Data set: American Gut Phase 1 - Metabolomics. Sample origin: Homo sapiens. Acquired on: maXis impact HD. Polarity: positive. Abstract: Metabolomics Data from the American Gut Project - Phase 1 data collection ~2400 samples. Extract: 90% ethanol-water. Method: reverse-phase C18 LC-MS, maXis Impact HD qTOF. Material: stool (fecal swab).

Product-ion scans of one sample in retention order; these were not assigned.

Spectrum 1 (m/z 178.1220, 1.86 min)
strong (50-100%): 178.1245
weak (0-15%): 91.0561,114.9701,119.0498,131.9646,136.9340,154.9428,158.9597,167.0016

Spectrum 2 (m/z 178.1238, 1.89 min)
strong (50-100%): 178.1207
medium (15-50%): 119.0491
weak (0-15%): 84.9615,91.0509,114.9474,141.0920,164.0402

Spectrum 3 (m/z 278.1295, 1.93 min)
strong (50-100%): 259.1155
medium (15-50%): 90.0529,111.0803,114.0565,136.0750,166.0900,169.1109,191.0857,231.0869,233.0687,260.1170,260.9068,278.1293
weak (0-15%): 149.0148,163.0492,195.0959,207.0992,210.0032

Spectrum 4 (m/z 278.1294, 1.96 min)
strong (50-100%): 259.1190,260.0890
medium (15-50%): 91.0513,116.0743,136.0717,138.1092,154.0856,213.9378,247.1081,251.1324,259.0438,260.1296,261.1319
weak (0-15%): 158.0951,231.0777,255.0281,268.1515

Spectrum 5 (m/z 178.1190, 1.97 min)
strong (50-100%): 119.0488,158.9780
medium (15-50%): 120.0610,130.9997,132.9553,134.1101,146.9617,150.0151,161.0342

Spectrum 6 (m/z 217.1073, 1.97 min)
strong (50-100%): 104.0758,139.1510,189.0466,191.0822,201.1048,212.0296,215.1135
medium (15-50%): 87.0460,166.0219,176.9622

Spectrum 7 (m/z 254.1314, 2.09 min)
strong (50-100%): 239.1481
medium (15-50%): 89.0603,103.0403,133.0880,207.1219
weak (0-15%): 87.0427,121.0875,131.0677,147.0689,177.1140,208.1262

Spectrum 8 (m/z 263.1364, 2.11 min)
strong (50-100%): 261.1320
medium (15-50%): 263.1364

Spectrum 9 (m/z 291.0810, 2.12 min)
strong (50-100%): 289.0905,291.0842
medium (15-50%): 231.0844
weak (0-15%): 90.9791,107.0479,114.8446,116.0711,145.0247,151.0711,166.0957,177.0439,221.0725,233.0683,239.0662,245.0932,266.1017,272.1645,289.0410

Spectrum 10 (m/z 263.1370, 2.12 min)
strong (50-100%): 261.1317
medium (15-50%): 263.1363

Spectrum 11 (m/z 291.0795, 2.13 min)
strong (50-100%): 289.0886,291.0792
weak (0-15%): 116.9595,159.0777,177.0446,188.0870,192.0136,195.0573,221.0744,222.0246,231.0839,232.0658,245.1229,249.0476,251.0823,276.1305,278.0959

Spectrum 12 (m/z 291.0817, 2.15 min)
strong (50-100%): 289.0906
medium (15-50%): 291.0817
weak (0-15%): 221.0682

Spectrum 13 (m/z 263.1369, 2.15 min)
strong (50-100%): 261.1314
medium (15-50%): 263.1366
weak (0-15%): 196.8974,208.1664,258.0345

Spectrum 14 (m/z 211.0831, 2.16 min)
strong (50-100%): 211.0865
medium (15-50%): 192.0560,195.1259
weak (0-15%): 87.0395,89.0598,91.0345,96.0463,111.0571,118.0518,126.0540,154.0627,182.9783,183.0602,184.9229,186.0496,193.1082,196.0571,196.1147

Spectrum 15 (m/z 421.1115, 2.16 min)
strong (50-100%): 421.1107
weak (0-15%): 131.0708,135.1200,151.9037,179.1082,202.1109,203.1506,229.1547,245.0068,263.1380,271.1869,337.8632,338.9462,345.1158,401.3044,403.2019,419.1446,419.1837

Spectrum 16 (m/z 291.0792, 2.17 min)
strong (50-100%): 289.0898
weak (0-15%): 142.1216,150.9644,157.9940,174.7942,206.0595,208.0888,214.9345,220.9791,231.0868,246.1368,248.1253,248.9053,249.0556,270.0933,272.1293,272.8646,274.1505

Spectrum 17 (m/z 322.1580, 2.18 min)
strong (50-100%): 303.1422
medium (15-50%): 322.1585
weak (0-15%): 87.0468,139.0325,196.0512,207.0616,245.0409,249.8274,279.1849,280.1768,304.1341,315.0756

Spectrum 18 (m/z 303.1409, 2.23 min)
strong (50-100%): 303.1440
weak (0-15%): 75.9860,88.0408,89.0587,142.0665,142.0880,161.0658,177.0824,193.0365,229.1463,262.7706,267.1638,270.1310,270.9038,276.0310,281.1057,283.0939,301.1806

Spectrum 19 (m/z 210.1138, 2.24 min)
strong (50-100%): 210.1142
medium (15-50%): 154.0604
weak (0-15%): 96.0430,117.0937,163.0956,176.0003,191.0688

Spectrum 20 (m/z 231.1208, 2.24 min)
strong (50-100%): 231.1210
weak (0-15%): 95.0882,167.0325,176.9410,179.0298,184.0656,184.0948,189.1196,203.0501,213.1635,215.0757

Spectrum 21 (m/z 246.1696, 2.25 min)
strong (50-100%): 246.1716
medium (15-50%): 85.0318
weak (0-15%): 86.0324,87.0985,114.9662,144.1067,187.0889,188.1055,194.9463,201.0967,208.0484,209.1758,222.0810,230.0858,231.1132,233.0580,236.1258,240.9802

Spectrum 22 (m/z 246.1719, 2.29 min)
strong (50-100%): 246.1696
medium (15-50%): 85.0288,187.0948
weak (0-15%): 109.0673,130.9624,140.9612,144.1028,180.9844,203.0371,221.0345,224.9637,227.1317,234.9605

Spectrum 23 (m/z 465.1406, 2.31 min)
strong (50-100%): 465.1382
weak (0-15%): 107.0682,144.9606,149.0040,156.0752,187.1073,193.0712,213.0138,239.0902,267.0603,323.1013,338.0683,338.1830,341.8991,383.3659,445.1304,462.1329,463.1454

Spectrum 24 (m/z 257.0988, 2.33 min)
strong (50-100%): 257.0989
weak (0-15%): 109.0668,112.0473,122.1001,126.0935,133.0868,140.0645,141.0513,168.9936,171.0047,192.9411,213.8935,223.2098,233.0100,239.0570,244.0680

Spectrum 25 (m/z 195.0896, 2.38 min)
strong (50-100%): 195.0896
medium (15-50%): 138.0680
weak (0-15%): 84.0470,84.0792,85.0265,86.0991,113.9396,125.9613,129.9604,133.0827,135.0452,139.0730,139.9045,171.9441,173.0292,176.0628,190.9997,191.0250

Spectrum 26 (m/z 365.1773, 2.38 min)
strong (50-100%): 365.1780
medium (15-50%): 347.1674,363.1640
weak (0-15%): 130.0464,155.0888,199.1740,234.0634,260.1270,266.1529,276.1125,277.0654,299.2044,301.0086,321.1599,322.1273,333.1077,348.1715,349.1732

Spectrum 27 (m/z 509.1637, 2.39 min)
strong (50-100%): 509.1654
weak (0-15%): 125.9365,140.0016,148.0409,151.0343,195.1553,217.0428,227.0281,239.0870,287.1349,309.1261,322.0449,327.1353,330.0980,336.9617,393.9746,450.1134,496.6875

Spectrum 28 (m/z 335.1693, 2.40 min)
strong (50-100%): 333.1169,335.1696
medium (15-50%): 303.1432
weak (0-15%): 118.9939,154.1164,157.0227,165.0932,167.0811,171.0635,171.1314,175.9770,190.1194,225.1365,229.2813,233.0643,251.0893,291.0723,317.1525

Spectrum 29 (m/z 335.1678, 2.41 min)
strong (50-100%): 335.1700
medium (15-50%): 303.1400,333.1160
weak (0-15%): 85.1029,110.9778,125.0976,127.0860,171.0410,217.0792,219.0309,227.1908,253.0420,278.0587,289.0990,310.0349,313.2199,317.1287,317.1754

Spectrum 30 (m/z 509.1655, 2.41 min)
strong (50-100%): 509.1627
weak (0-15%): 99.0428,107.0833,123.0646,150.0534,158.1197,195.0665,327.1759,353.2169,361.1182,377.0944,377.1947,378.1944,382.0047,394.2071,395.1592,395.2090,489.1776

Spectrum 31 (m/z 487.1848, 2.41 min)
strong (50-100%): 393.2096,487.1855
medium (15-50%): 394.2169
weak (0-15%): 143.0674,148.1012,170.0271,199.0787,201.0939,228.0635,233.0719,254.1076,284.1678,302.1150,313.1823,361.1776,393.1561,409.1752,423.2100

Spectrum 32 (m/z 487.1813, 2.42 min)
strong (50-100%): 393.2135,487.1841
medium (15-50%): 394.2123,409.1707
weak (0-15%): 133.0871,151.0038,168.9631,217.1100,259.0914,331.2279,387.1360,393.0982,395.1263,423.2264,425.0957,432.2061,439.0429,467.1957

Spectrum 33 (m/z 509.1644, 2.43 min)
strong (50-100%): 509.1640
weak (0-15%): 83.0879,123.0795,127.0385,142.0595,151.0394,190.0219,235.0601,254.0737,285.1161,347.1837,353.2448,425.2489,438.1584,462.9178,493.2327,494.1756,507.1742

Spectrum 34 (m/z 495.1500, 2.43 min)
strong (50-100%): 495.1490
weak (0-15%): 81.0670,177.0456,210.9521,363.1288,366.9622,375.2047,429.1545,432.1272,448.9694,454.0515,455.0331,455.9512,477.2088,481.4652,492.2499,493.1875,493.2398

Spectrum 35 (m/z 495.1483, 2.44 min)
strong (50-100%): 495.1463
weak (0-15%): 136.0872,146.0174,158.1189,170.0011,180.1021,205.0587,215.0724,216.1007,257.9810,281.0978,291.0912,470.3307,479.2198,484.1389,493.1583,493.1964,493.2441

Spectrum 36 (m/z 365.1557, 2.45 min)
strong (50-100%): 363.1628,365.1587

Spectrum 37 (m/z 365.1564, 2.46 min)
strong (50-100%): 363.1626
medium (15-50%): 365.1595
weak (0-15%): 305.1605

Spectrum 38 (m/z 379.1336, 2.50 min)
strong (50-100%): 377.1418,379.1333
medium (15-50%): 319.1362
weak (0-15%): 177.0465,207.0517

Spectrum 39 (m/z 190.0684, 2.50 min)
strong (50-100%): 161.0655,190.0694
medium (15-50%): 139.0536
weak (0-15%): 126.0446,133.0157,135.0503,140.0531,146.0410,148.0602,152.0618,163.0888,168.0611,168.9794,169.0550,181.0360,188.0878

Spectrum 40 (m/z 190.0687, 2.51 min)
strong (50-100%): 161.0648,190.0681
medium (15-50%): 139.0531
weak (0-15%): 108.0350,113.9626,124.9865,127.1093,133.0643,139.9826,146.0609,151.0276,152.0598,163.0298,167.9664,168.0612,169.0714,174.0636,179.0814

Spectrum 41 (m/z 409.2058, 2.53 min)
strong (50-100%): 391.1937,407.1886,409.2050
weak (0-15%): 169.0161,181.0348,183.0368,199.0671,205.0887,268.1103,272.0510,281.8257,307.9331,344.9855,348.1192,366.0404,379.0106,392.1913,406.9764

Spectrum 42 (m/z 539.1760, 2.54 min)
strong (50-100%): 539.1741
medium (15-50%): 419.2213
weak (0-15%): 103.0384,119.0513,209.1086,238.1232,280.9460,283.0717,283.1270,297.1841,355.0308,420.2275,436.1144,436.4905,437.2292,453.0206,523.2513,537.2405

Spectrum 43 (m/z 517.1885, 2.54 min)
strong (50-100%): 437.2335
medium (15-50%): 438.2430,515.2163
weak (0-15%): 129.0408,203.0399,205.1121,219.0936,276.0753,283.1160,327.1031,371.1500,395.1321,400.2186,418.2707,435.4339,440.2289,498.2075,517.1906

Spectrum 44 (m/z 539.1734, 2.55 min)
strong (50-100%): 539.1726
medium (15-50%): 419.2280
weak (0-15%): 109.0087,119.0626,159.1197,168.0296,171.0596,195.0634,270.1756,324.0360,338.0971,378.8592,420.2306,439.2405,439.9533,519.1617,523.2462,537.2070

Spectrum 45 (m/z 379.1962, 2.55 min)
strong (50-100%): 377.1423,379.1995
medium (15-50%): 319.1357,360.1090
weak (0-15%): 147.0798,163.1228,170.0711,170.1095,186.0488,213.0806,251.0909,309.3365,342.9113,343.1387,343.1752,344.1312,345.6515,357.0038

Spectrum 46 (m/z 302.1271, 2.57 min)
strong (50-100%): 132.9405,135.0672,153.0292,155.9722,239.8817,266.0851,282.1377,283.1713,284.1089,285.1263,300.1547
medium (15-50%): 173.0610,189.0731,194.9427,211.0923,221.0792,260.1275,271.2166

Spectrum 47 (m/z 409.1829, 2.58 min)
strong (50-100%): 407.1889,409.1829

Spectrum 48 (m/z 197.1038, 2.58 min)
strong (50-100%): 197.1059
weak (0-15%): 80.0570,85.0267,89.0604,110.9822,121.1013,144.0732,145.0680,147.0483,149.0521,153.0748,154.0748,173.0032,173.0663,174.9774,175.0537,175.0895,191.0801

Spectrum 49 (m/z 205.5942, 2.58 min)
strong (50-100%): 161.0650,183.0778
medium (15-50%): 145.0168,163.0285
weak (0-15%): 102.8724,113.0357,117.0386,119.0010,126.0434,127.9530,139.0506,142.0950,148.0573,149.0249,149.0588,178.0972,185.0817,189.0441

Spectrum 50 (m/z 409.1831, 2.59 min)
strong (50-100%): 407.1891
medium (15-50%): 409.1841
weak (0-15%): 349.1843

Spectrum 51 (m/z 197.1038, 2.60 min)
strong (50-100%): 197.1029
medium (15-50%): 131.0655,175.0921
weak (0-15%): 85.0122,105.0501,122.0605,139.0680,144.0707,147.0518,150.0110,153.0769,155.9809,165.0615,176.0406,178.0873,184.0869,189.0457,192.0672

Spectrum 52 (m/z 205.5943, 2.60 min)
strong (50-100%): 161.0663,183.0788
medium (15-50%): 139.0532
weak (0-15%): 117.0386,131.0641,145.0123,148.0579,163.0290,181.0422,189.0357

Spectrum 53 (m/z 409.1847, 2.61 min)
strong (50-100%): 407.1892
weak (0-15%): 349.1833,409.1876

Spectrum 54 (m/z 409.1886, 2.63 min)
strong (50-100%): 407.1892
weak (0-15%): 349.1840,409.1919

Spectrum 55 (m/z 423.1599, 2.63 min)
strong (50-100%): 421.1678,423.1611
weak (0-15%): 277.0970,305.1592,363.1639

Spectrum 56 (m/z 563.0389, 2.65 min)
strong (50-100%): 293.0151
medium (15-50%): 294.0156,481.2583
weak (0-15%): 271.0314,295.0115,311.0271,561.2048

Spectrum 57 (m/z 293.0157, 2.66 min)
strong (50-100%): 293.0126
weak (0-15%): 128.0207,128.9836,143.0957,177.9978,190.1614,197.0821,208.0589,213.1183,218.9974,221.7481,224.0859,231.1098,236.0507,261.0600,272.1520,282.9142,284.0251

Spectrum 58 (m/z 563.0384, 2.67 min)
strong (50-100%): 293.0124
medium (15-50%): 481.2601,549.2635
weak (0-15%): 158.0947,179.0549,239.0657,271.0308,294.0182,295.0084,295.1657,311.0232,312.0312,344.9886,415.2466,437.2461,542.9835,556.2231,560.9437

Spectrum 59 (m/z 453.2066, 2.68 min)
strong (50-100%): 451.2174,453.2079
weak (0-15%): 320.0741,407.1864

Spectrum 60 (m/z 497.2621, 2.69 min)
strong (50-100%): 453.2052,497.2548
medium (15-50%): 409.1834,479.2400,495.2069
weak (0-15%): 163.0262,179.0538,207.0527,257.1166,280.0739,317.1087,393.2095,421.7222,437.2309,438.2527,453.0436,454.2015,495.2426

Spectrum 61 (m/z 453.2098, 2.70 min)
strong (50-100%): 453.2113
medium (15-50%): 451.2160

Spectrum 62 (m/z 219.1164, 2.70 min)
strong (50-100%): 219.1160
medium (15-50%): 131.0645,144.0721,191.0775,217.0931
weak (0-15%): 74.9320,85.9602,89.0574,128.9556,141.0641,149.1338,157.0669,165.0629,174.0677,192.0690,193.0587,197.1070,212.0471

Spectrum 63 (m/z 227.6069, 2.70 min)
strong (50-100%): 161.0673,205.0908,207.0564
medium (15-50%): 145.0155,163.0322,181.0811,183.0785,189.0423,225.0643
weak (0-15%): 100.9919,123.0198,126.0432,174.0749,181.0360,196.0975,200.0961,204.9643,208.0558

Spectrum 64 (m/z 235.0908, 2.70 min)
strong (50-100%): 235.0917
medium (15-50%): 147.0395,182.0616
weak (0-15%): 125.0266,138.0290,145.0413,146.0283,148.9683,157.1058,160.0483,168.0563,183.0852,199.1593,204.0694,205.0133,207.9790,223.0332,226.7854

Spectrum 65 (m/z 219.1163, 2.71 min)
strong (50-100%): 219.1180
medium (15-50%): 197.1030
weak (0-15%): 120.9761,123.0217,131.0615,134.9550,144.0716,147.0491,155.0550,166.0814,173.0613,175.0894,184.1026,191.0753,192.0771,193.0723,198.1042,217.0946

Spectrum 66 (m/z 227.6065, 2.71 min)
strong (50-100%): 183.0795,205.0921
medium (15-50%): 145.0174,161.0669,163.0322,189.0449,207.0556
weak (0-15%): 89.0590,131.0658,139.0519,148.0558,157.0170,158.1881,161.0120,181.0388,182.0760,190.0490,204.9659

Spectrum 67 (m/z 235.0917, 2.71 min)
strong (50-100%): 160.0448,235.0902
medium (15-50%): 138.0343,147.0386,161.0652,205.0139,205.0845,207.0588
weak (0-15%): 120.0276,133.0404,148.0562,155.0531,190.0661,193.0647,202.0060,204.0724,212.9687,221.0920

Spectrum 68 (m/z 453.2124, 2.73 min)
strong (50-100%): 451.2151
weak (0-15%): 393.2104,453.2128

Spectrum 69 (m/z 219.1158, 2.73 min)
strong (50-100%): 219.1164
weak (0-15%): 84.9641,87.0452,103.0071,125.9735,131.0634,144.0717,147.0514,154.0712,159.0573,166.0844,173.0670,175.0867,176.0959,191.0719,193.0759,199.0781,217.0897

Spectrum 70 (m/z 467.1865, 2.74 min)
strong (50-100%): 465.1940,467.1855
weak (0-15%): 407.1878

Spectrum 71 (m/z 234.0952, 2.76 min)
strong (50-100%): 234.0938
medium (15-50%): 161.0673,183.0782
weak (0-15%): 95.0292,103.0211,126.0431,137.0301,139.0532,148.0530,152.0585,168.0578,180.1109,189.0186,205.0876,206.0924,212.0584,215.0772

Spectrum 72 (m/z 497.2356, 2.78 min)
strong (50-100%): 497.2369
medium (15-50%): 495.2389
weak (0-15%): 263.0921,495.1910

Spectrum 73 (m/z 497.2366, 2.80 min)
strong (50-100%): 497.2375
medium (15-50%): 495.2421

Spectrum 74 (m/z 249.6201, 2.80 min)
strong (50-100%): 227.1048
medium (15-50%): 145.0187,161.0652,163.0292,181.0394,183.0780,205.0909,207.0546,233.0682
weak (0-15%): 107.1214,139.0546,148.0564,152.0651,189.0478,196.0900,218.0965,225.0650,240.9922
